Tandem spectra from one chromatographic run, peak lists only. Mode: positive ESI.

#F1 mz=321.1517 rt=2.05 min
321.1535=100
303.1384=19
257.0540=9
180.0630=9
266.9785=8
255.1002=8
190.0242=7
195.0767=7
314.8205=7
252.9402=6

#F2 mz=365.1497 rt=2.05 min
345.1427=100
325.2103=96
326.0063=96
245.1208=89
163.0670=85
83.0457=82
285.9734=78
327.9646=78
329.0585=74
340.0915=74

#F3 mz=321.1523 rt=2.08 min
321.1499=100
303.1395=58
316.8846=10
297.1465=9
86.0554=9
220.9252=7
248.0990=7
304.1513=5
319.1219=5
139.0317=5

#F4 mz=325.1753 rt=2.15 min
325.1742=100
306.1943=12
281.9085=11
301.0722=11
221.0422=9
310.8961=9
246.0760=9
207.1125=8
190.0824=8
281.0702=8

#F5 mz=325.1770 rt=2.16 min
325.1746=100
207.1125=22
220.1193=12
189.1017=11
323.1636=6
272.0587=5
197.1634=5
145.0738=4
280.1660=4
167.0649=4

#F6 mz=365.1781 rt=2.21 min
365.1787=100
347.1691=26
363.1490=24
363.2159=11
348.1725=10
272.0101=9
320.0996=8
95.0488=8
261.1232=8
307.1765=7

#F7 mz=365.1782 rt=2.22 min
347.1661=100
343.6542=46
334.0997=41
107.0657=37
348.1800=36
277.0583=33
356.1376=32
146.0898=31
235.1100=31
158.0783=30

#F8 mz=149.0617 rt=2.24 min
149.0580=100
105.0298=11
131.9995=4

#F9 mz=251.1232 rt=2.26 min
251.1224=100
116.9866=11
158.0472=10
228.1189=9
210.9725=8
220.0727=8
128.0021=7
203.9307=6
200.0118=6
233.0787=6

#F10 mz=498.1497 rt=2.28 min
185.0784=100
498.1501=96
227.0866=51
285.1272=29
186.0916=20
462.8819=19
209.0752=18
281.0913=17
153.0513=16
173.0892=16

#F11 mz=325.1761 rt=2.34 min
325.1738=100
230.1217=11
225.1167=10
221.0593=9
282.1512=9
263.9053=5
309.0836=5
196.0994=5
237.0228=5
141.0382=4

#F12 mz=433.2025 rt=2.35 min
433.2015=100
303.0897=15
431.1768=14
345.1320=9
431.0769=9
246.1127=8
314.0453=8
235.0304=8
267.1335=8
292.1691=8

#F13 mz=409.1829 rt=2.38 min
409.1811=100
407.1899=43
250.0681=9
233.1712=9
254.0008=8
384.1770=8
272.0780=7
386.0767=7
289.9981=7
327.0392=6

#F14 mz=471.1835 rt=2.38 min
471.1799=100
337.1069=11
382.9796=10
107.0573=8
169.0406=7
266.0609=7
271.1169=7
305.0974=7
181.0522=6
435.2632=6

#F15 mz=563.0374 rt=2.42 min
293.0136=100
294.0141=15
295.0106=10
271.0357=8
311.0171=4
291.1068=4
561.1951=4
295.1142=4
405.8567=3
435.1530=3

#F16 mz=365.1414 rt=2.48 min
363.2020=100
243.1074=39
202.0214=33
235.1402=29
126.0881=28
223.1035=26
229.1626=26
249.1319=26
267.1251=26
124.0704=25

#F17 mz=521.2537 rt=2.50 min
521.2559=100
337.1093=11
181.0493=7
519.2120=6
378.1294=6
502.2143=5
518.2051=5
311.1737=5
312.9798=5
358.2143=5

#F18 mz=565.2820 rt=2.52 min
565.2843=100
563.1362=12
337.1051=11
365.0844=4
338.1118=3
249.0648=3
251.0939=2
527.1561=2
526.8726=2
435.1578=1

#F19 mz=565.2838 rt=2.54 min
565.2850=100
337.1034=20
563.1403=20
249.0740=5
338.1143=3
527.1565=1
233.0835=1
499.7233=1
319.1263=1
323.1479=1

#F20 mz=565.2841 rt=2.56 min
565.2817=100
337.1044=58
563.1600=41
338.1072=26
265.1382=13
563.2112=13
324.1539=10
550.1522=9
329.2034=9
516.0668=9

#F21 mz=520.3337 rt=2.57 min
520.3407=100
133.0806=99
337.1001=90
503.3166=81
177.1102=69
221.1367=39
357.1941=38
253.1393=37
426.0461=37
249.0497=34

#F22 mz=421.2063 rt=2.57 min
421.2048=100
419.2241=16
132.0960=10
343.0283=10
391.2133=10
371.0449=9
193.0755=9
266.1652=9
391.0328=9
203.0354=8

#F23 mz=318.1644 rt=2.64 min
318.1652=100
149.0552=20
316.1582=8
316.2034=7
295.1477=6
242.0689=6
235.0817=6
130.0481=6
181.0319=5
210.9926=5

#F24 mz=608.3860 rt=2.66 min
608.3903=100
591.3691=44
133.0833=22
273.1241=19
92.0462=17
134.0861=15
252.0851=15
421.1355=15
147.0811=14
177.1114=14

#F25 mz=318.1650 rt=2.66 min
318.1663=100
150.0615=14
316.1599=13
151.0600=13
181.0440=9
279.0743=9
316.2141=8
149.0620=8
247.0917=8
213.0249=8

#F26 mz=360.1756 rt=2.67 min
360.1772=100
163.0741=8
315.0929=5
319.1586=5
151.0721=5
179.0186=5
232.0542=5
283.7762=4
325.1728=4
209.1101=4

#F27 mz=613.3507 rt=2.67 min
305.1803=100
610.2678=83
610.3107=81
352.1718=77
337.1098=68
510.7350=66
258.0626=64
181.1015=62
367.1959=62
456.9532=62

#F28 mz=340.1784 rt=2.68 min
340.1785=100
338.1088=34
163.0746=7
337.1067=5
300.0526=3
319.0945=3
105.0262=2
181.0460=2
194.0808=2
144.1074=2

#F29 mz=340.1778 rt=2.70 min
338.1074=100
340.1802=85
105.0302=10
186.0983=9
265.1381=9
163.0770=8
319.6914=8
306.3235=8
149.0573=8
253.8200=7

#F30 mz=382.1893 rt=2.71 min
382.1897=100
380.1766=15
240.1250=8
289.7615=8
316.1246=8
87.0377=7
358.1749=7
290.0966=7
211.9875=7
265.1353=7

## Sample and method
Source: Homo sapiens
Mass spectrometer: maXis
Clinical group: healthy
Material: feces
Title: DrugMetabolism
